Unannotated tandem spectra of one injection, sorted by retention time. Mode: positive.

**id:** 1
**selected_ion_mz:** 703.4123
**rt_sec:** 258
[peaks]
87.045/10; 89.059/44; 133.085/100; 134.091/9; 144.076/40; 166.090/51;
177.112/50; 188.104/36; 210.116/28; 221.139/25; 232.129/24; 254.143/24;
265.166/15; 644.016/10

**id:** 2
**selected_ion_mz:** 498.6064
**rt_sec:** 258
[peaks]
89.059/4; 133.085/5; 144.076/4; 166.089/3; 177.112/4; 188.102/2;
210.117/1; 221.140/1; 232.130/1; 481.928/1; 482.272/1; 496.603/23;
496.938/17; 498.609/100

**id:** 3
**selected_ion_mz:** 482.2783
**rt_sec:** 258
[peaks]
73.028/11; 80.053/18; 87.043/9; 89.059/74; 102.067/34; 124.080/31;
133.085/100; 144.076/32; 146.093/11; 155.099/10; 166.089/19; 177.112/44;
188.102/9; 221.139/14

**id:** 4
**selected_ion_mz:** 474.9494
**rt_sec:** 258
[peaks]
73.028/16; 80.054/18; 87.043/10; 89.059/73; 102.067/39; 124.080/41;
131.069/7; 133.085/100; 144.076/10; 146.093/15; 155.098/14; 166.090/9;
177.112/43; 221.138/8

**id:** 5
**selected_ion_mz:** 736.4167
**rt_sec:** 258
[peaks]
89.059/5; 133.085/9; 144.075/4; 166.089/4; 177.111/5; 188.102/4;
210.117/3; 232.129/4; 254.145/3; 725.430/3; 725.932/2; 733.938/10;
734.442/8; 736.419/100

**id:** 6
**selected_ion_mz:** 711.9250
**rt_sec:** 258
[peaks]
87.044/10; 89.059/51; 102.067/10; 117.089/9; 124.080/13; 131.069/9;
133.085/100; 146.092/10; 155.099/31; 177.112/71; 199.126/22; 221.138/30;
243.152/10; 265.164/11

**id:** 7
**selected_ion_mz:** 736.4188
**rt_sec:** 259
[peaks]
89.058/18; 124.080/6; 133.084/51; 144.075/6; 155.096/10; 177.111/33;
188.104/6; 199.123/10; 221.137/18; 243.150/6; 265.164/6; 733.933/11;
734.434/9; 736.415/100

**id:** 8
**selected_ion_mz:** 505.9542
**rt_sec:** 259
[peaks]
89.058/68; 102.065/9; 124.079/10; 133.084/100; 144.075/85; 166.089/66;
177.110/65; 178.113/9; 188.101/37; 210.115/29; 221.137/21; 232.128/20;
254.139/11; 276.154/8

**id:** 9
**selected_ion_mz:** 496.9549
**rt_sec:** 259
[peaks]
73.027/6; 80.053/9; 89.058/62; 102.066/25; 124.079/21; 133.084/100;
144.075/31; 146.092/12; 155.097/7; 166.088/24; 168.105/6; 177.110/44;
188.101/10; 221.136/14

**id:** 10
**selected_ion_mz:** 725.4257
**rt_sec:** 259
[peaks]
87.043/9; 89.058/55; 131.069/14; 133.085/100; 144.076/41; 166.088/40;
175.094/15; 177.111/72; 188.102/39; 210.114/40; 221.136/29; 232.127/28;
254.141/16; 265.164/10

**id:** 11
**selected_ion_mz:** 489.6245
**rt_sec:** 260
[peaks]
73.027/14; 80.053/22; 87.043/10; 89.058/78; 102.066/41; 124.079/38;
133.084/100; 134.087/6; 144.075/11; 146.092/15; 155.096/14; 166.088/8;
177.110/41; 221.138/7

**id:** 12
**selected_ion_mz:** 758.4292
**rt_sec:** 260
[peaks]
89.058/6; 133.084/10; 144.076/4; 166.089/4; 177.110/5; 188.101/7;
210.116/5; 221.137/3; 232.127/4; 254.141/3; 276.153/2; 755.947/9;
756.451/9; 758.429/100

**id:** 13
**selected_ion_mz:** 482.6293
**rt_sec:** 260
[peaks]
73.027/8; 80.054/17; 89.058/75; 90.061/8; 102.066/31; 124.080/32;
133.084/100; 144.075/27; 146.092/19; 155.096/11; 166.089/23; 177.111/53;
188.101/10; 349.180/8

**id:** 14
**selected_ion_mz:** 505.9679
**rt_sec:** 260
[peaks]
73.028/9; 80.053/16; 87.042/9; 89.058/63; 102.066/33; 124.078/36;
133.084/100; 144.076/15; 146.092/16; 155.097/17; 166.088/10; 177.110/41;
188.101/8; 221.137/10

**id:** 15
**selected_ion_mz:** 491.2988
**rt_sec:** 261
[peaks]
73.027/13; 80.053/20; 87.043/10; 89.059/62; 102.066/41; 111.071/6;
124.079/33; 133.084/100; 134.088/6; 144.075/10; 146.092/21; 155.097/15;
177.110/43; 221.137/6

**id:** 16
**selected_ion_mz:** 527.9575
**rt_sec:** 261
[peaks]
89.058/3; 133.084/4; 144.075/4; 166.088/4; 177.110/3; 188.101/3;
210.114/2; 221.135/1; 232.130/1; 254.141/1; 276.153/1; 525.951/18;
526.285/11; 527.956/100

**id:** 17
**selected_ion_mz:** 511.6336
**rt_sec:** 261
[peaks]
73.027/11; 80.053/10; 89.058/65; 102.066/23; 124.079/34; 133.084/100;
134.088/8; 144.075/32; 146.092/13; 155.097/11; 166.088/23; 177.110/52;
188.101/12; 221.136/15

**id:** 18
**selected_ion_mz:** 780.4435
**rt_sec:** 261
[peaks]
89.059/7; 133.084/17; 144.076/4; 166.089/5; 177.111/12; 188.101/7;
210.114/4; 221.138/7; 232.127/3; 265.161/3; 769.954/4; 777.960/16;
778.466/13; 780.441/100

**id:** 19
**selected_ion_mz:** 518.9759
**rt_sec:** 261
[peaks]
80.053/11; 89.058/56; 102.066/26; 124.079/27; 133.084/100; 144.075/32;
146.092/12; 155.097/15; 166.088/26; 177.110/53; 188.101/18; 210.115/9;
221.136/15; 232.128/8

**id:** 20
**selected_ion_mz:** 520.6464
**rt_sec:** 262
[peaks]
73.027/12; 80.053/16; 87.043/11; 89.058/74; 102.066/39; 124.079/34;
133.084/100; 144.075/14; 146.092/14; 155.097/16; 166.088/10; 177.110/41;
188.102/7; 221.136/10

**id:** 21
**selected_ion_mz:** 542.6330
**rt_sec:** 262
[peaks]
89.059/4; 133.084/5; 144.075/4; 166.089/5; 177.110/3; 188.101/3;
210.115/2; 221.137/1; 232.128/1; 254.141/1; 276.155/1; 540.626/15;
540.961/11; 542.632/100

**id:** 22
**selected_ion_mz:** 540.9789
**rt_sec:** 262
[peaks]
89.058/49; 102.066/9; 117.090/8; 124.080/11; 133.084/100; 144.075/71;
166.089/66; 177.111/63; 188.102/37; 210.115/23; 221.136/22; 232.127/23;
254.141/15; 265.161/8

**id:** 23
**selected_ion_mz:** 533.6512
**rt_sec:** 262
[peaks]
80.053/11; 89.058/66; 102.066/24; 124.079/26; 133.084/100; 144.075/40;
146.092/10; 155.097/17; 166.089/30; 177.111/46; 188.102/19; 210.114/14;
221.136/15; 232.128/12

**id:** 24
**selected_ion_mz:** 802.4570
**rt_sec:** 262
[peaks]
89.059/8; 133.085/19; 144.075/4; 166.087/6; 177.111/17; 188.101/5;
210.115/4; 221.136/9; 232.126/3; 265.163/4; 276.153/4; 799.976/19;
800.481/16; 802.455/100

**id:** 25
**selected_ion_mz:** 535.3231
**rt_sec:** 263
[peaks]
73.027/10; 80.053/18; 87.043/10; 89.058/68; 102.066/33; 124.079/31;
133.084/100; 144.075/13; 146.092/12; 155.098/17; 166.089/10; 177.110/41;
188.101/6; 221.136/9

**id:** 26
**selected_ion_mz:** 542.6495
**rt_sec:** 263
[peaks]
80.053/9; 89.058/63; 102.066/23; 124.079/27; 133.084/100; 144.075/39;
146.092/12; 155.097/13; 166.088/32; 177.110/50; 188.102/17; 221.138/16;
540.625/18; 540.962/15

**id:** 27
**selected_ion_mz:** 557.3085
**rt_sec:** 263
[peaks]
89.058/5; 124.079/2; 133.085/8; 144.075/6; 166.088/6; 177.110/5;
188.101/4; 210.115/3; 221.137/2; 232.127/3; 254.141/2; 555.302/14;
555.636/10; 557.307/100

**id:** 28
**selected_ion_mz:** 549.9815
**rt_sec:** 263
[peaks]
89.058/52; 102.066/18; 124.079/22; 133.084/100; 144.075/51; 146.092/11;
155.098/16; 166.088/39; 177.110/54; 188.102/30; 210.115/18; 221.137/19;
232.127/15; 254.141/11

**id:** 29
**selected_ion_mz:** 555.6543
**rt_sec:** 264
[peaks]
89.058/60; 102.066/22; 124.079/22; 133.084/100; 144.075/51; 146.092/10;
155.097/12; 166.088/46; 177.110/69; 188.102/34; 210.114/23; 221.137/25;
232.128/15; 254.141/10

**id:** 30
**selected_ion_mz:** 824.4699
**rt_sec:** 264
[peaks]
89.059/20; 133.084/46; 155.099/6; 166.088/5; 177.110/30; 199.125/7;
210.115/6; 221.138/13; 243.148/8; 265.161/7; 813.984/5; 821.988/19;
822.489/20; 824.467/100

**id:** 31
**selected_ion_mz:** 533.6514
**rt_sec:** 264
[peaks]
73.027/8; 80.053/16; 87.043/9; 89.058/55; 102.066/31; 124.079/34;
133.084/100; 144.075/9; 146.093/14; 155.097/23; 166.089/9; 177.110/42;
188.102/7; 221.137/11

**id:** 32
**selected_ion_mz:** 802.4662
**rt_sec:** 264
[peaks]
89.058/35; 124.077/13; 133.085/100; 146.092/13; 155.098/18; 175.094/14;
177.112/81; 199.125/24; 221.138/43; 243.149/11; 265.163/23; 791.960/12;
799.973/19; 802.454/97

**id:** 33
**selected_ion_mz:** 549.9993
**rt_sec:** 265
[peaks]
73.027/9; 80.053/14; 87.043/10; 89.058/61; 102.066/38; 124.079/32;
133.084/100; 144.075/12; 146.092/15; 155.097/18; 166.089/8; 177.111/45;
188.101/7; 221.137/10

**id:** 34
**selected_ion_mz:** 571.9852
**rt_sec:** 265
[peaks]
89.058/15; 102.066/5; 124.079/6; 133.085/25; 144.075/12; 146.092/4;
166.088/11; 177.111/15; 188.101/7; 210.115/4; 221.137/5; 569.977/12;
570.311/10; 571.983/100

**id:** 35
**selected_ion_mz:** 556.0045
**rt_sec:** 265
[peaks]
80.052/7; 87.043/10; 89.058/63; 102.066/26; 124.079/30; 133.084/100;
144.075/48; 146.092/13; 155.098/10; 166.088/33; 177.110/52; 188.101/19;
210.114/12; 221.137/17

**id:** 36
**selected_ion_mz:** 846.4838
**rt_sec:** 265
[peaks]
89.058/28; 133.084/68; 155.097/12; 166.089/7; 177.111/54; 199.122/13;
219.121/6; 221.136/17; 243.150/8; 265.163/16; 309.187/8; 843.998/27;
844.508/20; 846.479/100

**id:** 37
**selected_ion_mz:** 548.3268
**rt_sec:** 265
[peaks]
73.028/10; 80.053/12; 87.043/7; 89.058/59; 102.066/34; 124.079/36;
133.084/100; 144.075/10; 146.093/13; 155.097/19; 166.089/8; 177.110/39;
188.101/6; 221.136/11

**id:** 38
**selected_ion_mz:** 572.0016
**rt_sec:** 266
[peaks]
80.053/11; 89.058/57; 102.066/22; 124.079/27; 133.084/100; 144.075/41;
146.092/12; 155.097/15; 166.088/35; 177.111/57; 188.101/20; 210.114/11;
221.136/20; 232.127/11

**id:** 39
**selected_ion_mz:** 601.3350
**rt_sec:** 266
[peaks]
89.058/4; 133.084/8; 144.075/6; 166.088/6; 177.111/5; 188.101/4;
210.115/3; 221.138/2; 232.128/3; 254.140/2; 276.154/1; 599.328/10;
599.664/8; 601.334/100

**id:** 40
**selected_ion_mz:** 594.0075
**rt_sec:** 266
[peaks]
89.058/56; 124.079/17; 133.084/100; 144.075/49; 166.088/50; 177.111/61;
188.101/43; 210.114/26; 221.136/19; 232.127/21; 254.141/17; 343.165/22;
591.318/41; 592.319/22

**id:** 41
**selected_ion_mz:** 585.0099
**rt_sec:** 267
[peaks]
80.053/9; 89.058/64; 102.066/23; 124.079/30; 133.084/100; 134.088/8;
144.075/46; 146.092/17; 155.097/14; 166.088/36; 177.111/58; 188.102/24;
210.115/14; 221.137/18

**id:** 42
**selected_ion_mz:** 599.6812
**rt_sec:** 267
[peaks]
89.058/49; 102.066/13; 124.079/17; 133.084/100; 144.075/49; 146.092/12;
155.097/10; 166.088/48; 177.111/52; 188.102/36; 210.115/22; 221.136/20;
232.127/18; 254.142/15

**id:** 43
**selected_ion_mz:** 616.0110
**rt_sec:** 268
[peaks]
89.057/10; 124.078/3; 133.083/17; 144.074/9; 166.087/11; 177.109/10;
188.100/7; 210.113/6; 221.134/4; 232.125/4; 254.139/3; 613.997/9;
614.333/9; 616.004/100

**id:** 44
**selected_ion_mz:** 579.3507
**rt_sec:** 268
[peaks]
80.052/10; 87.042/10; 89.057/55; 102.065/33; 124.078/32; 131.067/6;
133.083/100; 134.087/7; 146.091/16; 155.096/24; 166.086/9; 177.109/39;
199.121/6; 221.135/9

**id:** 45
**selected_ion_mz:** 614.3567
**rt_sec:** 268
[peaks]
89.058/51; 102.065/15; 124.078/24; 133.083/100; 144.074/44; 146.091/13;
155.096/16; 166.087/40; 177.109/65; 188.100/31; 199.121/10; 210.113/21;
221.135/21; 232.126/16

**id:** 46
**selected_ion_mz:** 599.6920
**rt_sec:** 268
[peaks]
89.058/58; 102.065/22; 124.078/31; 133.083/100; 144.074/41; 146.091/18;
155.095/12; 166.087/45; 168.104/10; 177.109/59; 188.099/34; 210.112/16;
221.134/22; 232.126/11

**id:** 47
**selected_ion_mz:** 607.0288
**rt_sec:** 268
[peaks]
87.042/9; 89.057/49; 102.065/24; 124.078/33; 133.083/100; 144.074/14;
146.091/16; 155.096/25; 166.087/15; 177.109/57; 188.100/13; 199.121/11;
210.112/8; 221.134/19

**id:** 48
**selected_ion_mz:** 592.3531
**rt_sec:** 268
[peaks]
80.052/13; 87.042/9; 89.058/53; 102.065/31; 124.078/32; 133.083/100;
144.074/8; 146.091/14; 155.096/19; 166.087/8; 177.109/45; 188.100/7;
199.122/10; 221.135/11

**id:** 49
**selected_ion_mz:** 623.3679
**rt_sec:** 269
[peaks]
87.040/9; 89.056/49; 102.062/22; 124.075/32; 133.080/100; 144.070/12;
146.087/17; 155.092/28; 166.083/14; 177.104/56; 188.095/11; 199.117/11;
210.107/7; 221.129/18

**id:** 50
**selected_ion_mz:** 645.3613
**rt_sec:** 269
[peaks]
89.055/55; 124.075/13; 133.080/100; 144.070/59; 155.092/12; 166.083/65;
177.105/60; 188.095/55; 210.108/39; 221.129/25; 232.120/35; 254.132/23;
643.333/58; 643.669/64

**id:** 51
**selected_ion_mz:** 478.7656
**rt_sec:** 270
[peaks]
73.025/14; 80.050/16; 89.055/61; 102.062/39; 124.075/37; 133.080/100;
144.071/15; 146.088/12; 155.092/11; 166.082/11; 177.104/46; 188.095/11;
221.129/11; 477.239/10

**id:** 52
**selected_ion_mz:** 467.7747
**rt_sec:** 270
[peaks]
73.025/18; 80.050/26; 87.040/13; 89.055/71; 102.062/43; 111.067/7;
124.075/42; 133.080/100; 134.083/9; 144.070/8; 146.087/14; 155.092/14;
166.083/7; 177.104/37

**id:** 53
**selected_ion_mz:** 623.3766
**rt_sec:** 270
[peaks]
80.049/8; 87.038/9; 89.053/45; 102.061/26; 124.072/29; 133.077/100;
144.067/10; 146.084/18; 155.089/28; 166.080/11; 175.086/7; 177.101/51;
199.114/11; 221.125/16

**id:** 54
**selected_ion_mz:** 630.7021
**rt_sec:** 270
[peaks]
89.054/57; 102.060/19; 124.072/19; 133.077/100; 144.068/37; 146.084/20;
155.089/21; 166.079/43; 177.101/61; 188.092/28; 210.104/18; 221.125/22;
232.116/15; 265.149/9

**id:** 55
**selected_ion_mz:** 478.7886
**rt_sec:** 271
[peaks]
73.023/17; 80.049/25; 87.038/12; 89.054/74; 102.060/47; 124.072/44;
133.077/100; 134.080/8; 144.068/8; 146.084/14; 155.089/16; 166.080/6;
177.101/35; 221.124/7

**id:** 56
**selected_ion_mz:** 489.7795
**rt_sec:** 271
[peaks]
73.023/18; 80.049/20; 87.038/11; 89.054/77; 102.061/42; 124.072/39;
133.077/100; 144.067/10; 146.085/15; 155.089/13; 166.080/9; 177.101/37;
188.092/7; 221.125/7

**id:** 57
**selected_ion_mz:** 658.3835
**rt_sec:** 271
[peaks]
89.053/50; 124.073/20; 133.077/100; 144.067/40; 146.085/13; 155.089/17;
166.080/42; 177.101/63; 188.092/34; 210.104/23; 221.125/26; 232.115/18;
254.127/12; 265.149/13

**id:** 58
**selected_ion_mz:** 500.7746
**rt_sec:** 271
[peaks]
73.023/14; 80.049/17; 89.054/72; 102.061/30; 124.073/34; 133.077/100;
144.068/29; 146.084/16; 155.089/10; 166.080/21; 177.101/43; 188.091/12;
221.125/14; 499.241/12

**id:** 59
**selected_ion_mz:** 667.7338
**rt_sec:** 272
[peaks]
87.038/12; 89.054/60; 102.061/21; 124.073/26; 133.078/100; 144.068/15;
146.085/15; 155.090/24; 166.080/17; 177.101/58; 188.093/15; 199.114/13;
210.105/9; 221.126/21

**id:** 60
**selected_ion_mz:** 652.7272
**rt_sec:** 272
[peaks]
87.038/8; 89.054/44; 102.061/22; 124.073/25; 133.078/100; 144.068/9;
146.085/17; 155.090/28; 166.080/10; 177.102/60; 188.093/10; 199.114/17;
210.105/8; 221.126/23

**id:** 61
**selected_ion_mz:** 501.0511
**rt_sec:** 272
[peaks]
73.024/13; 80.049/17; 87.038/12; 89.054/66; 102.061/37; 124.073/40;
133.078/100; 144.068/14; 146.085/17; 155.090/15; 166.081/12; 177.102/42;
188.092/8; 221.126/11

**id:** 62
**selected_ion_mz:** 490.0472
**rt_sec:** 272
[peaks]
73.024/18; 80.049/23; 87.038/10; 89.054/68; 102.061/50; 124.073/41;
131.062/7; 133.078/100; 144.068/11; 146.084/16; 155.090/17; 166.080/7;
177.101/41; 221.127/10

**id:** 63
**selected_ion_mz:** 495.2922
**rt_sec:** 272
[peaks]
73.024/16; 80.049/20; 87.038/9; 89.054/72; 102.061/40; 124.073/41;
133.077/100; 144.068/29; 146.085/18; 155.090/10; 166.081/17; 177.102/46;
188.093/8; 221.127/12

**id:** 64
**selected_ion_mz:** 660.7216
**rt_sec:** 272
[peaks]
89.054/52; 102.061/14; 124.072/26; 133.078/100; 144.068/39; 155.090/18;
166.081/42; 177.102/70; 188.092/35; 199.112/13; 210.104/17; 221.126/29;
232.115/13; 265.151/12

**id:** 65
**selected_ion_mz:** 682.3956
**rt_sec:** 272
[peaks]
87.039/10; 89.054/42; 102.061/15; 124.073/22; 133.078/100; 144.068/16;
146.085/16; 155.090/24; 166.080/16; 177.102/63; 188.092/17; 199.114/17;
210.104/13; 221.126/25

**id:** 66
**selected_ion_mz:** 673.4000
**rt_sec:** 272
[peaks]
89.054/49; 102.061/16; 124.073/19; 133.078/100; 144.068/39; 146.085/12;
155.090/14; 166.081/42; 177.102/59; 188.093/26; 210.104/19; 221.126/19;
232.117/10; 254.128/11

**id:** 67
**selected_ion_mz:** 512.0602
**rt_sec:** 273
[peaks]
73.025/21; 80.051/24; 87.040/12; 89.056/79; 102.063/43; 124.075/39;
133.080/100; 134.083/6; 144.071/13; 146.088/16; 155.093/13; 166.083/10;
177.105/40; 221.131/9

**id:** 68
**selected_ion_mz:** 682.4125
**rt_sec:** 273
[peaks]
89.056/44; 102.063/20; 124.075/24; 131.065/9; 133.080/100; 144.070/10;
146.088/17; 155.093/30; 166.083/14; 177.105/65; 188.096/12; 199.118/16;
221.130/27; 265.155/12

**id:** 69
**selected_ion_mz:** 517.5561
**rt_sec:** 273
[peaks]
73.025/16; 80.051/18; 87.040/11; 89.056/69; 102.063/39; 124.075/35;
133.080/100; 144.071/29; 146.088/17; 155.093/13; 166.083/25; 177.105/46;
188.096/14; 221.130/14

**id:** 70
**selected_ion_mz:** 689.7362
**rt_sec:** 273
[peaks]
89.056/53; 102.062/13; 124.076/22; 133.080/100; 144.071/37; 146.088/14;
155.093/15; 166.083/41; 177.105/59; 188.095/31; 210.109/19; 221.130/22;
232.121/13; 265.154/11

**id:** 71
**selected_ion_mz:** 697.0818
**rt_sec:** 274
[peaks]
89.056/49; 102.063/20; 124.075/29; 133.080/100; 144.071/12; 146.087/19;
155.092/27; 166.084/13; 177.105/72; 188.096/14; 199.118/17; 210.108/13;
221.130/28; 232.121/10

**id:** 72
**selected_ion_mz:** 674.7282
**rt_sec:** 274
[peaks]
80.051/13; 89.056/48; 102.063/19; 124.076/22; 133.080/100; 144.071/27;
146.089/14; 155.093/17; 166.083/52; 177.105/69; 188.095/34; 210.107/22;
221.132/24; 232.121/18

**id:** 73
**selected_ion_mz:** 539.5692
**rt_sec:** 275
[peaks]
73.026/11; 80.052/13; 89.057/58; 102.065/30; 124.077/34; 133.082/100;
144.073/35; 146.090/19; 155.095/13; 166.086/27; 177.108/54; 188.099/16;
210.112/12; 221.133/16

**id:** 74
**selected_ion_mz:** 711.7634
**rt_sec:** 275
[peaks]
89.057/45; 102.064/19; 124.077/20; 133.082/100; 144.073/10; 146.090/17;
155.095/29; 166.085/13; 177.108/69; 188.099/12; 199.121/21; 221.133/32;
243.146/10; 265.159/12

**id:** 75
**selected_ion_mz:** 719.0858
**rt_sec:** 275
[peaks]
89.057/51; 102.064/16; 124.077/26; 133.082/100; 144.073/32; 155.095/23;
166.086/43; 177.108/76; 188.099/36; 199.120/20; 210.112/25; 221.134/29;
232.124/21; 254.138/20

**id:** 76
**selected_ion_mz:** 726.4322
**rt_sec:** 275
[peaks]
89.057/46; 102.064/16; 124.077/22; 133.082/100; 144.073/11; 146.090/15;
155.095/28; 166.086/15; 177.108/69; 188.098/13; 199.121/19; 210.112/11;
221.133/30; 265.159/11

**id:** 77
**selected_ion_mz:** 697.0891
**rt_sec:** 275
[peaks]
87.042/9; 89.057/44; 102.064/23; 124.077/26; 133.082/100; 144.073/12;
146.090/16; 155.095/20; 166.085/11; 177.108/60; 188.098/11; 199.121/12;
221.133/33; 265.159/10

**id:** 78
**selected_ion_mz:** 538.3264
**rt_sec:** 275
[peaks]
73.026/11; 80.052/15; 89.057/62; 102.064/31; 124.077/38; 133.082/100;
144.073/32; 146.090/20; 155.095/17; 166.086/20; 177.108/46; 188.099/11;
210.111/10; 221.133/14

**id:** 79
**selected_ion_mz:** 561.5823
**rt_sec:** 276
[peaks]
73.027/8; 80.053/13; 89.058/59; 102.066/27; 124.078/34; 133.083/100;
144.074/31; 146.091/20; 155.096/16; 166.087/27; 177.109/54; 188.100/18;
210.113/11; 221.135/15

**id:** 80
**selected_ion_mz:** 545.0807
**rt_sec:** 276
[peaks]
73.027/12; 80.053/15; 87.042/9; 89.058/60; 102.065/34; 124.078/41;
133.083/100; 144.074/10; 146.091/20; 155.096/17; 166.087/9; 168.104/7;
177.109/44; 221.135/10

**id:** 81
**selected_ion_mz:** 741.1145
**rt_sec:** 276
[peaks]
89.057/42; 102.065/17; 124.078/21; 133.083/100; 144.074/15; 146.091/19;
155.096/32; 166.088/12; 168.104/10; 177.109/70; 188.100/15; 199.123/20;
221.135/33; 265.161/11

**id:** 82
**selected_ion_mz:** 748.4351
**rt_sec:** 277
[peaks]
89.058/53; 102.065/17; 124.078/15; 133.083/100; 144.074/27; 155.096/19;
166.087/39; 177.109/71; 188.101/41; 210.113/22; 221.135/33; 232.126/23;
254.139/16; 265.160/15

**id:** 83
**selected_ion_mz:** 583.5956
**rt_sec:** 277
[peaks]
80.050/11; 87.038/10; 89.054/58; 102.061/30; 124.073/33; 133.078/100;
144.069/29; 146.085/21; 155.090/16; 166.081/27; 177.102/53; 188.093/17;
210.105/12; 221.126/16

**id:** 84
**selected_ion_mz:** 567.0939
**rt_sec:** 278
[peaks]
73.024/8; 80.049/12; 87.039/10; 89.054/55; 102.061/32; 124.073/40;
133.078/100; 144.069/11; 146.085/22; 155.090/21; 166.081/9; 177.102/50;
199.115/10; 221.127/14

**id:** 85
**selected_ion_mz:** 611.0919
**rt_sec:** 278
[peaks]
89.054/53; 102.061/19; 124.073/28; 133.078/100; 144.069/37; 146.085/16;
155.090/14; 166.081/37; 177.102/59; 188.093/29; 210.105/18; 221.126/19;
232.117/16; 609.559/13

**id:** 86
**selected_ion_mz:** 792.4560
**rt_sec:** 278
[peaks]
89.054/37; 117.084/12; 133.078/100; 144.068/27; 155.091/14; 166.081/36;
177.102/63; 188.093/31; 210.105/27; 221.127/32; 232.117/25; 243.135/12;
254.131/24; 790.422/22

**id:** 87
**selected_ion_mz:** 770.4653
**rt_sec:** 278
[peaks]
89.054/41; 102.062/13; 124.073/14; 133.078/100; 146.086/13; 155.090/24;
166.081/13; 175.087/13; 177.103/73; 188.093/15; 199.114/19; 221.126/29;
243.139/14; 265.152/16

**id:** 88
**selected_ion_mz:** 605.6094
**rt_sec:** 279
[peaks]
80.046/10; 89.050/50; 102.056/25; 124.067/31; 133.071/100; 144.061/28;
146.078/20; 155.083/17; 166.072/28; 177.094/57; 188.084/21; 210.095/13;
221.115/19; 232.106/10

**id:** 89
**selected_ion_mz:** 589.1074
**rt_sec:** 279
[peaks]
73.020/8; 80.046/12; 87.034/8; 89.050/52; 102.056/33; 124.067/41;
133.072/100; 144.061/10; 146.078/22; 155.083/19; 166.073/10; 177.094/52;
199.104/9; 221.116/17

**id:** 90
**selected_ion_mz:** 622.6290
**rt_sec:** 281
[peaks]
80.048/10; 87.037/11; 89.053/53; 102.059/34; 124.071/38; 133.076/100;
144.066/10; 146.083/21; 155.087/22; 166.078/11; 168.094/9; 177.099/59;
199.111/11; 221.122/16

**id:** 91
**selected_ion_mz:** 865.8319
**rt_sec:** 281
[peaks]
87.038/14; 89.053/34; 133.076/100; 144.066/20; 166.078/33; 177.099/64;
188.089/29; 199.111/17; 210.102/25; 221.123/32; 232.112/28; 254.126/23;
863.781/48; 864.119/71

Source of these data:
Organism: Homo sapiens
MS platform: maXis
Clinical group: Crohn's disease
Material: feces
Dataset: IBD 200 Human Fecal and Serum Samples 020520
